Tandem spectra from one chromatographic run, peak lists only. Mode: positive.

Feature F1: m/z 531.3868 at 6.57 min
up to 8% at m/z 157.9164	285.2217.
8 to 33% at m/z 90.9772	224.9643.
over 33% at m/z 531.3851.

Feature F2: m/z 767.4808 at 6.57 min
up to 8% at m/z 64.0830	124.9377	166.8544	176.1796	303.3368	323.7701	338.0627	420.1095	475.2303	497.2166.
8 to 33% at m/z 767.4814.
over 33% at m/z 198.9743.

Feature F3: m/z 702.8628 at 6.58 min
up to 8% at m/z 89.0602	112.1315	303.3336	362.9280.
over 33% at m/z 90.9771	158.9639	226.9513.

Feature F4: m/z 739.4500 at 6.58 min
up to 8% at m/z 99.1343	118.0505	124.9378	176.9920	207.2157	216.9840	228.9458	352.0764	423.1878	583.2721	718.6599	723.1577.
8 to 33% at m/z 221.2372	287.1966	739.4500.
over 33% at m/z 198.9743.

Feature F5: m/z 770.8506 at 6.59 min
up to 8% at m/z 341.0699.
8 to 33% at m/z 303.3285	362.9235.
over 33% at m/z 90.9770	158.9641	226.9514.

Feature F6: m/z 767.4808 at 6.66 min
up to 8% at m/z 104.9191	125.9450	144.1668	198.9541	356.8600	423.1850	696.8335.
8 to 33% at m/z 767.4789.
over 33% at m/z 198.9742.

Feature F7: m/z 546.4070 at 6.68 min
up to 8% at m/z 60.0450	80.9485	90.9770	95.0857	158.9638	216.9226	226.9516	249.0668	303.3322	417.2554	473.3171	528.4778	546.4030.
8 to 33% at m/z 57.0706	305.1291	361.1924.
over 33% at m/z 74.0970.

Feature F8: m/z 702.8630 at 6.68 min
up to 8% at m/z 55.9342	63.0221	89.0597	89.8856	224.9652	226.9266	226.9731	294.9360	362.9227	439.4123.
over 33% at m/z 90.9771	158.9640	226.9513.

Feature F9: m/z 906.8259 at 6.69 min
up to 8% at m/z 77.9882	91.0864	264.7578	279.0208	286.8112	430.9121	524.8371	544.8613	623.4498.
8 to 33% at m/z 224.7581	362.9243.
over 33% at m/z 90.9771	158.9641	226.9513.

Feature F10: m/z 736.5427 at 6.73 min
up to 8% at m/z 62.0211	63.8902	93.1306	120.9320	132.0116	148.0299	150.8579	277.1417	313.3471	410.3166	491.0972	515.6636	524.9327.
8 to 33% at m/z 57.0706	495.2603.
over 33% at m/z 74.0970.

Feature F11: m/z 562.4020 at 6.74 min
up to 8% at m/z 87.0249	126.1276	147.8869	177.9456	218.0867	242.8560	253.1900	303.3190	321.1266	377.1853.
8 to 33% at m/z 57.0706	218.0603	562.4027.
over 33% at m/z 74.0970.

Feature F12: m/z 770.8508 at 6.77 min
up to 8% at m/z 58.9877	145.9294	294.9404	388.7964.
8 to 33% at m/z 303.3209	362.9240.
over 33% at m/z 90.9771	158.9639	226.9513.

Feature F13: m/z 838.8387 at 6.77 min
up to 8% at m/z 86.1233	95.1317	224.9610	294.9412	430.9115	562.5620	789.5073.
8 to 33% at m/z 362.9252.
over 33% at m/z 90.9770	158.9638	226.9513.

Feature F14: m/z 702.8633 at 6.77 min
up to 8% at m/z 98.0789	125.1458	139.1239	226.9763	303.3318	362.9246	443.9456.
8 to 33% at m/z 218.8027.
over 33% at m/z 90.9771	158.9641	226.9512.

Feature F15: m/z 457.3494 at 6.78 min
up to 8% at m/z 218.0709	314.2895.
8 to 33% at m/z 184.8884	219.2232	252.8765.
over 33% at m/z 457.3505.

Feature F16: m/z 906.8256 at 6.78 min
up to 8% at m/z 303.3236	430.9154	528.8127	886.6194.
8 to 33% at m/z 220.0068	362.9248.
over 33% at m/z 90.9770	158.9641	226.9514.

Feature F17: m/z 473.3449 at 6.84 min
up to 8% at m/z 91.0322.
8 to 33% at m/z 64.9777	224.9698.
over 33% at m/z 473.3439.

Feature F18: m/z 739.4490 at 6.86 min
up to 8% at m/z 154.1853	251.2523	433.4606	533.3889.
8 to 33% at m/z 739.4459.
over 33% at m/z 198.9743.

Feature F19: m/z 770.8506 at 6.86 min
up to 8% at m/z 67.9579	83.9001	224.9413	224.9640	294.9367	443.8128	627.8723.
8 to 33% at m/z 362.9247.
over 33% at m/z 90.9771	158.9641	226.9511.

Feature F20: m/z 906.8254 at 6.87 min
up to 8% at m/z 66.9899	85.9587	189.1653	295.2439	303.3151	354.3573	691.6495	874.3054.
8 to 33% at m/z 362.9247	430.9135.
over 33% at m/z 90.9770	158.9639	226.9512.

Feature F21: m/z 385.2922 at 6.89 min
up to 8% at m/z 62.0641.
8 to 33% at m/z 224.9593.
over 33% at m/z 385.2927.

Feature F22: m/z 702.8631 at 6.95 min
up to 8% at m/z 98.0748	294.9390	303.3353	362.9269.
over 33% at m/z 90.9771	158.9641	226.9513.

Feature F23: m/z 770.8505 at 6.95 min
up to 8% at m/z 62.9705	294.9370	303.3185	372.4123	417.4562	578.7990	611.8076	720.3290	763.6361.
8 to 33% at m/z 362.9262.
over 33% at m/z 90.9770	158.9640	226.9513.

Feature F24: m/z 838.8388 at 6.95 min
up to 8% at m/z 181.0821	223.8536	226.9262	233.2618	265.8652	294.9365	423.0693	430.9119	463.4656	656.4373	778.5967	820.0586.
8 to 33% at m/z 362.9254.
over 33% at m/z 90.9771	158.9638	226.9512.

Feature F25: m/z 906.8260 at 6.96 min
up to 8% at m/z 84.9126	91.9893	100.0839	140.1065	430.9128	547.5863.
8 to 33% at m/z 362.9250.
over 33% at m/z 90.9771	158.9640	226.9512.

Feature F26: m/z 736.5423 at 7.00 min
up to 8% at m/z 378.9777	439.2051	551.3284	607.3936	620.0316	664.7391.
8 to 33% at m/z 57.0705	303.3244	383.1413	495.2629.
over 33% at m/z 74.0970.

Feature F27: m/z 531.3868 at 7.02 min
up to 8% at m/z 89.0249	104.9912.
8 to 33% at m/z 90.9769	158.9637	303.3336.
over 33% at m/z 531.3857.

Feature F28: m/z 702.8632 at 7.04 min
up to 8% at m/z 145.1790	303.3314	341.7357	362.9246	474.3322	497.1000	569.5266	598.1142	684.8758.
over 33% at m/z 90.9771	158.9641	226.9512.

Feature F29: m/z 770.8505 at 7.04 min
up to 8% at m/z 57.0865	294.9380	303.3381	309.7654	362.9243.
over 33% at m/z 90.9771	158.9641	226.9513.

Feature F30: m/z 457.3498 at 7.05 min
up to 8% at m/z 243.9908	383.8559	415.9961	451.9566.
8 to 33% at m/z 184.8886	224.9650.
over 33% at m/z 457.3505.

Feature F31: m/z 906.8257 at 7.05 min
up to 8% at m/z 294.9351	303.3296	430.9129	447.3826.
8 to 33% at m/z 362.9267.
over 33% at m/z 90.9771	158.9637	226.9514.

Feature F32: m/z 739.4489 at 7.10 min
up to 8% at m/z 124.9380	192.7888	193.8600	216.9852	327.3961.
8 to 33% at m/z 176.9925	739.4510.
over 33% at m/z 198.9741.

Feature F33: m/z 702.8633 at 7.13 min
up to 8% at m/z 61.8876	83.1031	159.1621	226.9892	303.3295	339.8284	362.9242	444.8266.
over 33% at m/z 90.9771	158.9641	226.9514.

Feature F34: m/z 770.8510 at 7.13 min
up to 8% at m/z 182.2153	294.9384	466.5141	476.3832.
8 to 33% at m/z 362.9268.
over 33% at m/z 90.9770	158.9640	226.9514.

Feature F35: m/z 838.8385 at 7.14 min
up to 8% at m/z 74.0971	294.9393	303.3240	430.9097	610.2307	612.1251.
8 to 33% at m/z 362.9264.
over 33% at m/z 90.9771	158.9641	226.9512.

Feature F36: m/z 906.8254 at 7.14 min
up to 8% at m/z 294.9393	303.3153	303.3507	430.9109	487.0802.
8 to 33% at m/z 362.9245.
over 33% at m/z 90.9771	158.9641	226.9516.

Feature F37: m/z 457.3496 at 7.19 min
up to 8% at m/z 139.0201	153.0312	331.7480.
8 to 33% at m/z 184.8890	224.9610.
over 33% at m/z 457.3510.

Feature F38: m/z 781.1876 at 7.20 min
up to 8% at m/z 56.0602	98.9132	115.9608	303.3101	378.8678	400.1596.
8 to 33% at m/z 104.1071	303.3427.
over 33% at m/z 781.1861.

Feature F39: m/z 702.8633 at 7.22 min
up to 8% at m/z 76.9853	81.0519	82.9105	294.9372	303.3275	362.9243	370.7529	473.1355.
over 33% at m/z 90.9771	158.9640	226.9514.

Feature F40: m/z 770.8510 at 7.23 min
up to 8% at m/z 157.9148	166.7990	167.0236	186.0972	224.9624	226.9128	280.7889	294.9355	312.9717	430.9137	508.2540	634.1460.
8 to 33% at m/z 362.9258.
over 33% at m/z 90.9771	158.9640	226.9514.

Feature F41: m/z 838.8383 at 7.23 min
up to 8% at m/z 141.8491	143.8203	222.0334	222.0553	294.9401	396.9645	426.4236	430.9145	583.7546.
8 to 33% at m/z 362.9253.
over 33% at m/z 90.9771	158.9640	226.9514.

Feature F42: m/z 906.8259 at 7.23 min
up to 8% at m/z 84.9090	155.8728	294.9392	430.9135	814.6859	817.3674.
8 to 33% at m/z 303.3240	362.9250.
over 33% at m/z 90.9770	158.9640	226.9512.

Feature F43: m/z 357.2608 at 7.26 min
up to 8% at m/z 116.9257	204.9978	303.3233	339.9119.
8 to 33% at m/z 217.9509	217.9778.
over 33% at m/z 357.2604.

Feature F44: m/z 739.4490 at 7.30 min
up to 8% at m/z 201.0608	461.6599	497.2174.
8 to 33% at m/z 74.0968	303.3206	423.1881	739.4496.
over 33% at m/z 198.9742.

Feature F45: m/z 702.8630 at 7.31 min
up to 8% at m/z 61.9635	64.9819	224.9552	224.9807	227.9667	294.9381	362.9273	366.9020	441.4181	478.3610.
over 33% at m/z 90.9771	158.9640	226.9513.

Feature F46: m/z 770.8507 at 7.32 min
up to 8% at m/z 294.9382	701.6029.
8 to 33% at m/z 362.9264.
over 33% at m/z 90.9771	158.9641	226.9513.

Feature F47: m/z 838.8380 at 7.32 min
up to 8% at m/z 74.0968	164.8555	251.8749	269.0689	294.9384	303.3116	303.3506	305.0141	430.9111	559.8932	746.6790.
8 to 33% at m/z 362.9258.
over 33% at m/z 90.9771	158.9640	226.9513.

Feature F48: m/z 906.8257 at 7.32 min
up to 8% at m/z 161.7954	163.1526	224.9704	226.9264	287.9149	294.9393	300.9750.
8 to 33% at m/z 362.9265	430.9109.
over 33% at m/z 90.9771	158.9642	226.9514.

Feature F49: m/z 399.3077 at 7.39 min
up to 8% at m/z 155.9105	303.3102	303.3439.
over 33% at m/z 399.3085.

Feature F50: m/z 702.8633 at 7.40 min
up to 8% at m/z 57.9133	108.1262	219.2047	294.9375	303.3214	340.6781	362.9238	366.8278	508.5888	551.6542	596.1697	611.7366	647.8431	675.0673	680.0525.
over 33% at m/z 90.9770	158.9640	226.9512.

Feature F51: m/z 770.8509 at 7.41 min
up to 8% at m/z 156.9680	173.2068	226.9720	294.9378	303.3137	303.3445	720.6591.
8 to 33% at m/z 362.9258.
over 33% at m/z 90.9771	158.9641	226.9512.

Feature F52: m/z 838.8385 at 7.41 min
up to 8% at m/z 134.0873	294.9393	303.3344	430.9112.
8 to 33% at m/z 362.9264.
over 33% at m/z 90.9770	158.9639	226.9512.

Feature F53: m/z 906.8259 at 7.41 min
up to 8% at m/z 190.1042	204.0008	272.3342	294.9366	303.3127	303.3525	394.9691	408.9937	642.8152.
8 to 33% at m/z 362.9269	430.9115.
over 33% at m/z 90.9771	158.9641	226.9514.

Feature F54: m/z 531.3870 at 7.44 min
up to 8% at m/z 158.9634	259.8820	294.1625.
8 to 33% at m/z 90.9769	105.0006	224.9635.
over 33% at m/z 531.3857.

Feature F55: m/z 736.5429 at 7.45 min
up to 8% at m/z 158.9637	162.8828	226.9508	251.1309	383.1390	397.4850	439.2035	551.3343	607.3914.
8 to 33% at m/z 57.0705	495.2651.
over 33% at m/z 74.0970.

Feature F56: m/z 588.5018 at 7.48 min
up to 8% at m/z 87.9268	195.8024	219.0465	292.7682	303.3456	348.4247	386.1451	529.9083.
8 to 33% at m/z 57.0706	219.0730.
over 33% at m/z 74.0969.

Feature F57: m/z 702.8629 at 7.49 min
up to 8% at m/z 133.0567	226.9889	263.2635	294.9400	303.3406	362.9253.
over 33% at m/z 90.9771	158.9640	226.9514.

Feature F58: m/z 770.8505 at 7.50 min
up to 8% at m/z 294.9368	303.3399	754.6525.
8 to 33% at m/z 362.9254.
over 33% at m/z 90.9771	158.9640	226.9512.

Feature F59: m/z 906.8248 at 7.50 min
up to 8% at m/z 72.0779	249.9291	294.9376	303.3338	732.6633.
8 to 33% at m/z 362.9255	430.9136.
over 33% at m/z 90.9770	158.9638	226.9512.

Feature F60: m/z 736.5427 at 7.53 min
up to 8% at m/z 303.3290	383.1421	439.2007	551.3188	607.3871.
8 to 33% at m/z 57.0705	218.2411	495.2622.
over 33% at m/z 74.0970.

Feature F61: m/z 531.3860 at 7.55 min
up to 8% at m/z 59.0416	203.1619	274.9467	363.0562	386.7167.
8 to 33% at m/z 90.9773	105.0008	224.9553.
over 33% at m/z 531.3854.

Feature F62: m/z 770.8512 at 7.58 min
up to 8% at m/z 58.9430	82.9058	97.9380	104.1070	226.9717	294.9384.
8 to 33% at m/z 362.9272.
over 33% at m/z 90.9771	158.9641	226.9514.

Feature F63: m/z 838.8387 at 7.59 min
up to 8% at m/z 159.9090	226.9884	294.9387	303.3134	388.9584	430.9142.
8 to 33% at m/z 362.9258.
over 33% at m/z 90.9771	158.9641	226.9514.

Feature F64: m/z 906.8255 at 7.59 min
up to 8% at m/z 125.8346	211.9777	215.7755	224.9700	233.8131	294.9382	430.9129	477.9553	790.3889.
8 to 33% at m/z 362.9266.
over 33% at m/z 90.9771	158.9640	226.9514.

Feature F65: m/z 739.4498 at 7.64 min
up to 8% at m/z 64.0258	85.0875	117.9843	159.9039	195.0881	216.9861	287.1971.
8 to 33% at m/z 74.0968	224.9594.
over 33% at m/z 198.9739	739.4444.

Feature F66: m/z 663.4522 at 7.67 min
up to 8% at m/z 55.0283	137.0648	245.7801	251.0449	329.6670	357.7375	444.2191	496.0580	519.0016	607.3897.
8 to 33% at m/z 57.0705	136.0618	224.9610.
over 33% at m/z 327.0774	383.1399	439.2025	495.2654	551.3290.

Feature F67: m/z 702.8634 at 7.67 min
up to 8% at m/z 53.0010	89.0597	137.9032	226.9725	294.9376	362.9269	629.0350.
over 33% at m/z 90.9771	158.9640	226.9514.

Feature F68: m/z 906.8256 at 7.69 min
up to 8% at m/z 80.9665	176.8042	226.9716	229.9301	253.9800	294.9370	303.3432	384.9240.
8 to 33% at m/z 362.9258	430.9113.
over 33% at m/z 90.9771	158.9641	226.9513.

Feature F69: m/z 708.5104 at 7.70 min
up to 8% at m/z 55.0283	90.9778	209.1770	224.9490	430.0703	663.4551.
8 to 33% at m/z 57.0706	327.0770	607.3911.
over 33% at m/z 383.1402	439.2030	495.2658	551.3282.

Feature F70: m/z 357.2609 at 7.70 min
up to 8% at m/z 176.9201	303.3446	338.9032.
8 to 33% at m/z 218.8232	218.8489.
over 33% at m/z 357.2606.

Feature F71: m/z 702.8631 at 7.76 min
up to 8% at m/z 219.0315	226.9740	226.9882	294.9371	303.3184	362.9234	527.4562.
over 33% at m/z 90.9771	158.9640	226.9513.

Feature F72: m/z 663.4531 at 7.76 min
up to 8% at m/z 55.0283	56.9281	607.3947.
8 to 33% at m/z 57.0706	136.0619	663.4630.
over 33% at m/z 327.0775	383.1408	439.2034	495.2656	551.3287.

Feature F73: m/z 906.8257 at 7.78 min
up to 8% at m/z 70.9809	154.1766	158.0626	197.0537	283.2192	294.9391	303.3194	317.2856	430.9141	762.0847.
8 to 33% at m/z 362.9259.
over 33% at m/z 90.9771	158.9641	226.9514.

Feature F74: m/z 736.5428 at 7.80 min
up to 8% at m/z 158.9633	224.2594	226.9505	327.0779	383.1393	439.2048	551.3311	607.3888.
8 to 33% at m/z 57.0705	495.2653.
over 33% at m/z 74.0970.

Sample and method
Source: Escherichia coli
MS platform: Q Exactive HF
Preparation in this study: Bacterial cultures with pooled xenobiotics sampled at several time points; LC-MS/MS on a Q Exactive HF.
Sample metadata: method: Q Exactive HF; time: time point 8
Title: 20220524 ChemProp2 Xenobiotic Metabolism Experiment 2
